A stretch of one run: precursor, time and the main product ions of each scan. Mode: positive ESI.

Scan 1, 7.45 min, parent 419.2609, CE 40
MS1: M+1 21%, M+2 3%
M/Z	418.9927	419.2606	419.4661
Int.	1	100	1

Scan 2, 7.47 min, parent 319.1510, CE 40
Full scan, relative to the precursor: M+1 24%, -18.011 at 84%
M/Z	70.0652	80.9475	112.8962	114.8923	213.9172	256.2628	259.1178	303.0632	319.1507
Int.	2	2	10	3	3	4	2	4	100

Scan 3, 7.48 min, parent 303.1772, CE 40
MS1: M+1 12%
M/Z	112.8960	303.1771
Int.	1	100

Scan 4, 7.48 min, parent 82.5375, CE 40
M/Z	53.0029	53.0392	55.0547	62.0243	71.0295	72.0281	80.0577
Int.	2	4	100	11	25	2	3

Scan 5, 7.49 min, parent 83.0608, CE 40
M/Z	53.0027	53.0392	55.0548	56.0499	56.0580	62.0243	63.0232	71.0295	72.0283	80.0346	83.0606
Int.	6	4	100	4	3	24	4	66	10	3	3

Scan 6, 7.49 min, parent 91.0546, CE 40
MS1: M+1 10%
M/Z	65.0391	71.0300	73.0474	91.0545
Int.	17	2	3	100

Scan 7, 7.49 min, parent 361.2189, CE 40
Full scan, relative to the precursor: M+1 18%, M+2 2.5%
M/Z	361.0031	361.2186	361.3847	361.4286
Int.	1	100	1	1

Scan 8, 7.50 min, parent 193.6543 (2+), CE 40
M/Z	55.0549	57.0707	67.0547	69.0706	81.0702	95.0857	114.5761	121.5834	122.0854	123.5820	128.5919	129.0209	130.0164	130.5891	152.6288	161.1260	161.6324	162.1340	163.0402	170.1326	170.6382	170.6719	171.1395	171.6374	179.6434	180.1444	180.6435	182.1461
Int.	15	4	6	11	4	4	11	10	4	4	4	9	9	6	5	6	16	6	4	4	100	4	30	17	30	10	7	5

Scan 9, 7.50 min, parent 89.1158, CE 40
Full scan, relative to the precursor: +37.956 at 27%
M/Z	72.0448	72.0808	89.1160
Int.	100	10	58

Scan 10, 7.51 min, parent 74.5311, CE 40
M/Z	56.0499	62.5246	63.0234	71.0293	71.5304	72.0282
Int.	94	46	21	19	92	100

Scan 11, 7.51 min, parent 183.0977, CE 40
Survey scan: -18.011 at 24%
M/Z	58.9538	58.9983	59.9545	60.9510	82.0141	99.0293	99.9799	100.0244	100.9811	101.0256	101.9772	105.0335	117.0397	117.9906	118.0355	118.9915	119.0363	119.0553	119.9875	135.0496	137.0017	137.0663	137.9979	140.0553	142.0714	143.0033	157.0708	161.0144
Int.	5	22	8	23	37	17	8	43	20	7	59	13	35	11	9	36	5	17	100	6	9	6	27	17	6	12	6	6

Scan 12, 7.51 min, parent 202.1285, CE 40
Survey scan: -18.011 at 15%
M/Z	58.9983	59.9546	60.9511	76.9643	77.9651	78.9615	82.0141	96.9718	99.0294	99.9801	100.0243	100.9812	101.9772	117.0396	117.9905	118.9915	119.0553	119.9876	137.0016	137.9981	138.0229	139.0186	143.0036	156.0359	157.0285	157.0703	162.0343	180.0445
Int.	13	8	27	12	20	59	7	10	10	8	8	20	56	14	14	37	10	100	10	30	8	20	11	15	18	8	15	13

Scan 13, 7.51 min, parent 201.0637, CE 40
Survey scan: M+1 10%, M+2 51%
M/Z	58.9539	58.9983	59.9546	76.9643	77.9651	82.0140	94.9747	99.0291	99.9800	100.0233	100.9811	117.0397	117.9904	118.9917	119.0552	136.0007	137.0010	137.0216	138.0228	140.0555	141.0061	155.0316	156.0359	157.0710	159.0168	160.0376	161.0388	178.0478
Int.	28	4	3	60	6	2	9	3	58	2	7	5	100	13	3	25	4	22	3	2	9	17	5	3	4	16	2	10

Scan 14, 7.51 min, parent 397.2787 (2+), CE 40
M/Z	57.0707	59.0496	86.0969	89.0599	147.1015	205.1443	207.0871	225.0957	242.9887	243.1065	261.1157	295.2102	302.2328	304.2614	313.2256	318.2284	320.2430	323.2431	338.2064	344.2156	351.2306	352.2271	355.2310	356.2246	361.2100	362.2258	397.2806	478.3294
Int.	12	30	24	100	47	18	12	37	13	69	29	22	20	13	14	13	53	11	71	19	12	17	39	24	16	30	14	14

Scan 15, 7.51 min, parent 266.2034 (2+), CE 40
M/Z	55.0548	57.0705	68.9826	69.0703	71.0859	81.0701	83.0860	86.9930	95.0858	97.1014	105.0034	110.0088	128.0191	147.0503	164.9015	182.9128	182.9561	200.9229	201.9239	218.9337	223.9388	224.9407	225.0965	242.9699	243.1057	243.9704	247.2414	260.9817
Int.	5	6	14	7	4	5	6	13	5	5	5	11	14	6	5	19	4	100	20	10	47	10	8	49	10	11	4	7

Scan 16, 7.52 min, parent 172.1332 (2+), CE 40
M/Z	55.0547	68.9826	69.9836	70.9801	84.0116	86.9932	87.9938	88.9904	90.9035	102.0220	105.0030	106.0042	107.0008	112.0061	125.0116	130.0167	131.9290	148.0273	149.0478	160.6252	167.0587	180.9593	208.9536
Int.	3	3	3	56	18	4	6	100	3	14	2	4	74	24	4	53	3	3	20	4	3	4	2

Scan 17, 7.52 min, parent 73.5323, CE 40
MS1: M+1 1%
M/Z	55.0548	56.0499	62.0243	62.5249	63.0233	71.0295	71.5303	72.0284
Int.	4	6	40	8	5	100	17	14

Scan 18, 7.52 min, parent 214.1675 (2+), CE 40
M/Z	55.0548	57.0704	68.9825	69.0704	107.5680	112.5793	114.5761	121.5837	122.0850	152.6280	161.1260	161.6325	162.1338	162.6337	170.1311	170.6382	171.1392	171.6379	173.1407	179.6434	180.1447	180.6454	180.9598	182.1461	182.6477	190.9440	208.9543	209.9553
Int.	7	3	3	5	2	3	7	9	3	6	4	21	7	3	2	100	32	16	5	27	9	6	4	12	4	3	21	5

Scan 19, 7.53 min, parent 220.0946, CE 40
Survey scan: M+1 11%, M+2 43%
M/Z	58.9538	59.9548	76.9643	77.9651	94.9747	99.9800	100.9809	117.9904	118.9912	119.0117	136.0009	137.0012	137.0213	137.9980	138.0225	155.0321	156.0333	160.0371	161.0393	178.0477	179.0716	197.0796
Int.	26	3	100	11	15	32	4	55	8	2	16	5	47	5	6	38	5	21	3	16	7	8

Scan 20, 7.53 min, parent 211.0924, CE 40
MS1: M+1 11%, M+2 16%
M/Z	68.9826	69.0700	69.9836	82.0142	83.0856	86.9930	87.9940	97.1008	100.0243	105.0034	105.9807	106.0041	110.0088	111.0097	117.9898	128.0191	128.9962	129.0199	129.0401	146.0302	147.0082	147.0498	148.0512	151.0363	165.0187	165.0594	170.0657	177.1637
Int.	52	3	5	23	3	73	9	3	13	45	4	5	45	6	5	100	4	14	9	6	22	55	9	7	4	8	14	3

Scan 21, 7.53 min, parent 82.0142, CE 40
M/Z	55.0548	62.0243	71.0295	80.0347	82.0141
Int.	15	44	100	4	15

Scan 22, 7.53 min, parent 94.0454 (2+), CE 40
M/Z	53.0191	62.0243	62.5250	63.0230	71.0295	71.5302	72.0282	73.5323	80.0348	82.0141	82.5375	100.0245
Int.	3	73	12	9	100	19	14	2	3	14	3	8

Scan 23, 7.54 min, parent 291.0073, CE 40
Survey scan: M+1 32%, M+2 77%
M/Z	68.9826	69.9836	82.0141	86.9930	100.0243	103.9830	105.0033	110.0088	121.9933	126.9730	128.0192	144.9828	145.0092	147.0505	162.9929	207.9353	207.9794	208.9526	225.9443	226.9446	243.9545	244.9557	248.9604	249.9630	266.9684	267.9917	268.9939	286.0029
Int.	41	4	12	41	6	4	18	23	4	4	33	6	8	11	8	11	5	4	100	20	20	4	49	11	5	54	12	7

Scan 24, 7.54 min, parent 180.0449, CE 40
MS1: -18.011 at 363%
M/Z	58.9540	59.9546	60.9511	68.9827	76.9643	77.9651	78.9615	79.9622	86.9930	96.9719	99.0292	100.0242	101.9772	116.0123	117.0117	117.0396	119.9876	120.9890	135.0501	137.9985	138.0230	138.9981	139.0186	156.0090	156.0344	157.0296	162.0347	180.0423
Int.	3	4	28	12	11	18	100	3	8	20	12	5	23	4	3	29	48	5	5	26	4	3	26	6	4	24	4	3

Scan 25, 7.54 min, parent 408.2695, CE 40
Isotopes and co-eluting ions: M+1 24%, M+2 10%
M/Z	55.0549	57.0705	69.0703	86.0967	208.9548	236.1491	246.8864	248.8855	266.8956	302.2341	304.2483	318.2288	320.2426	321.2428	322.2584	323.2600	340.2681	341.2664	342.8097	348.2810	349.2366	350.2927	360.8182	367.2431	368.2444	385.2536	386.2624	403.2658
Int.	4	5	4	3	7	4	4	6	5	6	8	5	26	6	80	20	39	10	4	7	6	24	4	100	46	49	36	4

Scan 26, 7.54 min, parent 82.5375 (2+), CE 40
M/Z	55.0548	62.0243	62.5250	63.0229	71.0295	71.5302	72.0282	80.0346	100.0246
Int.	11	57	9	5	100	17	14	3	10

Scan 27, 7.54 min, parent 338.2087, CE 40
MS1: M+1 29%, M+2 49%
M/Z	55.0548	112.0242	128.0188	130.0352	198.9254	208.1188	221.9415	222.1327	236.1477	240.1447	250.1670	298.2026	300.2169	301.2189	302.2325	303.1631	303.2359	316.2104	318.2271	319.2300	320.2430	321.2450	338.2079
Int.	2	2	2	3	6	2	7	5	3	2	2	3	7	2	17	2	4	4	16	5	75	20	100

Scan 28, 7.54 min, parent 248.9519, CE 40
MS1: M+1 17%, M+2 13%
M/Z	68.9826	69.9834	70.9801	82.0142	84.0117	86.9931	88.9904	100.0245	110.0087	111.0102	112.0063	128.0191	129.0204	130.0167	182.9567	183.9582	184.9108	184.9542	201.9234	202.9202	203.9213	207.9267	220.9312	224.9397	225.0032	225.9364	226.9371	243.9474
Int.	20	4	10	11	6	11	5	4	21	4	10	30	7	15	10	4	12	3	8	88	12	4	11	6	4	100	15	10

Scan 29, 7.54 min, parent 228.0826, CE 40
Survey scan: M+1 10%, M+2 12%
M/Z	85.9726	103.9830	104.9840	121.9933	122.9941	126.9988	136.9513	140.0036	144.9842	145.0091	146.0093	162.9929	163.0206	163.9519	164.0414	164.9464	165.0419	168.0251	180.9617	181.9609	182.0503	182.9569	185.1545	187.0553	204.9224	204.9754	205.0681	205.9728
Int.	20	48	5	59	7	18	6	10	4	100	13	4	19	4	26	9	4	8	5	21	9	46	5	17	5	9	3	20

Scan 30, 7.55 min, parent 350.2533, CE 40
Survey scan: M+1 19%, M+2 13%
M/Z	68.9831	190.9449	208.1171	208.9545	209.9561	210.9525	222.1328	236.1499	248.9361	250.1648	300.2155	302.2314	304.2465	304.8752	305.2513	316.2147	318.2266	319.2282	320.2425	321.2452	322.2576	322.8879	323.2598	332.2401	338.2524	340.2689	341.2724	350.2523
Int.	2	2	3	8	2	5	4	3	2	2	3	8	8	4	2	2	6	2	22	6	78	3	19	5	3	32	7	100

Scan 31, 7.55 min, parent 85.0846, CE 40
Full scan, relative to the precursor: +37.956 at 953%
M/Z	58.0659	69.0337	75.5086	81.7331
Int.	100	73	72	61

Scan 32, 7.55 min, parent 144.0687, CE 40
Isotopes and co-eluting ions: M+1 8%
M/Z	60.9510	60.9958	61.9517	62.9484	68.9825	79.0060	84.0114	86.9926	99.0289	101.0268	101.9770	102.0216	102.1279	102.9782	103.9742	105.0024	117.0401	119.0373	119.9876	120.0319	120.9886	121.0529	121.9847	135.0501	137.0476	137.9975	138.9991	139.9953
Int.	25	35	54	59	8	7	16	7	4	8	11	22	4	43	42	3	10	20	20	4	96	4	100	3	5	6	30	31

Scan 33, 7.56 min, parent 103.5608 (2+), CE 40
M/Z	60.0812	61.0845	61.9517	62.0243	62.5249	62.9484	63.0229	71.0295	71.5302	72.0282	73.5320	80.0348	80.5357	82.0141	82.5373	83.0150	84.0113	100.0245	101.0252	102.0219	118.0349
Int.	4	4	5	48	8	7	7	100	20	15	3	8	4	39	6	7	5	39	6	6	5

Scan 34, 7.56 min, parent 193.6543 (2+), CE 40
M/Z	55.0549	58.9539	68.9827	69.0704	99.9802	111.0097	112.0058	114.5758	117.9906	121.5838	129.0204	130.0167	152.6288	153.0157	161.1265	161.6325	162.1335	170.0663	170.1314	170.6381	171.1395	171.6379	179.6434	180.1445	180.6429	182.9564	210.9517	211.9538
Int.	14	5	5	9	5	6	6	8	13	13	12	14	4	4	6	19	5	7	4	100	31	15	27	9	5	7	22	7

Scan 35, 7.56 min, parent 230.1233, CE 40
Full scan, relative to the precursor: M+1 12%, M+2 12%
M/Z	68.9826	69.9838	82.0141	86.9930	87.9943	100.0246	105.0033	105.9805	106.0048	110.0089	123.9911	128.0192	128.9972	129.0202	129.0384	147.0081	147.0499	148.0520	165.0604	166.0381	170.0663	183.9578	184.9541	188.8974	189.0979	206.9086	206.9750	207.9704
Int.	56	7	14	100	10	7	54	11	7	26	17	51	6	6	11	27	86	12	13	7	20	23	19	9	6	6	8	11

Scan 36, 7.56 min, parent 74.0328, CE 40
M/Z	50.5168	56.0497	62.0243	62.5249	63.0229	71.0296	71.5302	72.0282
Int.	3	3	40	7	7	100	18	17

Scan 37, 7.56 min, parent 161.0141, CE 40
M/Z	58.9539	58.9983	59.9546	60.9510	76.9643	77.9651	78.9614	94.9748	95.9755	96.9719	99.0294	99.9801	100.9810	101.9772	117.0396	117.9903	118.9915	119.0369	119.0558	119.9875	120.9891	137.0016	137.9982	138.0223	139.0189	156.0088	157.0295	157.0711
Int.	7	13	15	52	14	30	95	3	6	20	5	4	14	55	9	6	23	4	5	100	3	6	34	3	9	3	7	4

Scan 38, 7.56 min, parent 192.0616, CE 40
M/Z	55.0547	68.9826	69.0704	69.9833	70.9804	81.0698	82.0141	86.9930	87.9939	88.9902	100.0246	105.0036	107.0009	110.0087	111.0103	128.0191	129.0205	146.0293	147.0506	151.0376	161.1263	164.9475	169.0297	170.0655	170.1307	175.0361	181.9607	182.9581
Int.	5	29	2	4	4	2	26	14	2	5	14	4	3	44	6	100	14	7	4	4	5	3	3	5	4	3	5	11

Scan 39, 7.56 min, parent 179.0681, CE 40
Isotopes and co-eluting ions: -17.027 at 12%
M/Z	58.9538	59.9547	60.9510	65.0115	76.9643	77.9651	78.9614	94.9747	95.9753	96.9717	97.0010	100.9810	101.9772	115.0112	116.0123	117.9904	118.9917	119.9876	137.0013	137.0219	137.9987	138.0240	139.0186	155.0328	156.0095	156.0345	157.0302	162.0331
Int.	22	5	10	4	100	19	28	20	4	5	9	5	13	18	3	3	10	28	6	23	19	6	8	21	5	5	7	2

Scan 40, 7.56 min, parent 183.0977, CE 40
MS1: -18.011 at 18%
M/Z	58.9539	58.9983	59.9547	60.9511	68.9827	82.0141	99.0293	99.9803	100.0244	100.9811	101.0259	101.9772	117.0396	117.9906	118.0360	118.9915	119.0555	119.9875	135.0501	137.0019	137.0659	137.9980	140.0553	142.0083	142.0716	143.0032	157.0707	161.0137
Int.	4	14	7	22	4	28	15	8	32	20	5	60	28	12	6	35	13	100	4	8	4	22	12	5	4	13	4	5

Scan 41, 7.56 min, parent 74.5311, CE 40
M/Z	53.2425	56.0500	62.0241	62.5250	63.0230	71.0294	71.5302	72.0282	72.5300
Int.	3	12	5	38	34	20	100	95	5

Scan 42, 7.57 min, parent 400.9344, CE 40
M/Z	68.9827	86.9930	110.0084	128.0192	182.9130	198.9257	199.9259	200.9232	221.9418	223.9386	240.9722	242.9695	302.2316	304.2473	318.2271	320.2423	321.2449	322.2582	323.2603	324.2581	335.8714	340.2273	341.2146	342.2170	354.9120	358.2345	359.2366	360.2321
Int.	8	7	10	9	9	32	9	39	15	20	9	12	11	13	8	33	11	100	35	12	20	66	29	27	14	76	33	26

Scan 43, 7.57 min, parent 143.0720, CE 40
M/Z	59.9991	60.9510	60.9959	61.9516	84.0116	101.0257	101.9772	102.0213	102.9782	118.0407	119.0371	119.9875	120.9886	137.9979	138.9990
Int.	3	63	4	6	2	3	50	3	5	2	3	100	12	28	4

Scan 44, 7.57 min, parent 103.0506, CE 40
M/Z	60.0812	61.0846	61.9518	62.0243	62.9484	71.0295	80.0348	82.0141	83.0152	100.0245	101.0255
Int.	4	3	4	44	5	100	8	40	5	40	5

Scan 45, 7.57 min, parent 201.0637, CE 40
M/Z	58.9538	58.9983	59.9547	76.9643	77.9650	94.9747	99.0291	99.9800	100.9810	117.0396	117.9904	118.9918	119.0556	136.0007	137.0012	137.0215	138.0231	141.0060	155.0318	156.0359	157.0708	159.0168	160.0375	161.0386	178.0479
Int.	28	3	3	59	6	9	3	56	7	5	100	13	3	23	3	22	3	10	16	3	2	3	15	2	9

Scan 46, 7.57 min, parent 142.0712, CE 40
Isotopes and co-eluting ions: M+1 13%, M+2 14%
M/Z	58.0656	58.9540	58.9983	59.9546	59.9991	60.9510	77.0088	82.0141	83.0148	99.0293	99.9803	100.0243	100.9812	101.0259	101.9772	117.0396	117.9907	118.0394	118.9915	119.0367	119.0552	119.9875	135.0497	137.0018	137.9979
Int.	4	5	23	15	4	56	5	14	2	6	3	16	14	4	53	16	4	3	29	5	3	100	3	8	27

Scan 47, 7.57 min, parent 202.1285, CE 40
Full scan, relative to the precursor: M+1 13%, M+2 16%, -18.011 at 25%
M/Z	58.9983	59.9546	60.9510	76.9643	77.9651	78.9615	96.9719	99.0293	99.9801	100.0240	100.9811	101.9772	117.0396	117.9905	118.9914	119.0553	119.9875	137.0015	137.9980	138.0226	139.0184	143.0034	156.0353	157.0289	157.0708	161.0392	162.0344	180.0447
Int.	10	9	28	12	18	60	10	8	9	6	21	59	13	14	34	9	100	8	28	8	23	10	8	15	7	6	16	10

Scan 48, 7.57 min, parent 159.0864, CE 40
M/Z	58.9538	58.9983	76.9643	82.0142	94.9747	99.0293	99.9800	100.0235	100.9813	112.9850	117.0396	117.9904	118.0395	118.9918	135.0503	136.0007	137.0011	137.0211	141.0060	154.0114	155.0333
Int.	53	3	96	3	20	8	61	5	2	2	16	100	3	5	2	31	4	10	3	4	6

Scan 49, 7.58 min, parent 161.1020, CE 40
M/Z	58.9538	58.9983	59.9546	60.9510	76.9643	77.9651	78.9614	95.9755	96.9719	99.0293	99.9800	100.9811	101.9772	117.0397	117.9905	118.9915	119.0371	119.0557	119.9875	120.9888	137.0018	137.9983	138.0218	139.0191	143.0034	156.0089	157.0296	157.0714
Int.	7	14	15	53	13	30	97	6	21	5	4	14	57	10	6	24	5	4	100	4	6	33	4	10	3	4	7	3

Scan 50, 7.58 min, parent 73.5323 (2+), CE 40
M/Z	50.5169	62.0243	62.5249	63.0230	71.0296	71.5303	72.0282	80.0350	82.0141	83.0153	84.0115	100.0246	101.0256
Int.	2	46	8	6	100	15	12	3	22	3	2	18	2

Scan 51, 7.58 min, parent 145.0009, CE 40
M/Z	60.9958	61.9514	62.9485	68.9826	85.9717	86.9928	99.0289	103.9741	105.0032	115.0243	117.0398	120.9885	121.9846	127.0219	135.0511	139.9954
Int.	4	3	67	10	2	7	3	41	3	2	12	2	100	2	3	35

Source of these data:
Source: Homo sapiens
Mass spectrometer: Thermo Orbitrap Exploris 120
Preparation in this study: 10 uL whole blood extracted with 90 uL cold 5:3:2 methanol:acetonitrile:water, vortexed, centrifuged; positive mode dried and resuspended in 0.1% formic acid. C18 reversed phase LC, Orbitrap full MS 65-975 m/z, 120,000 resolution.
This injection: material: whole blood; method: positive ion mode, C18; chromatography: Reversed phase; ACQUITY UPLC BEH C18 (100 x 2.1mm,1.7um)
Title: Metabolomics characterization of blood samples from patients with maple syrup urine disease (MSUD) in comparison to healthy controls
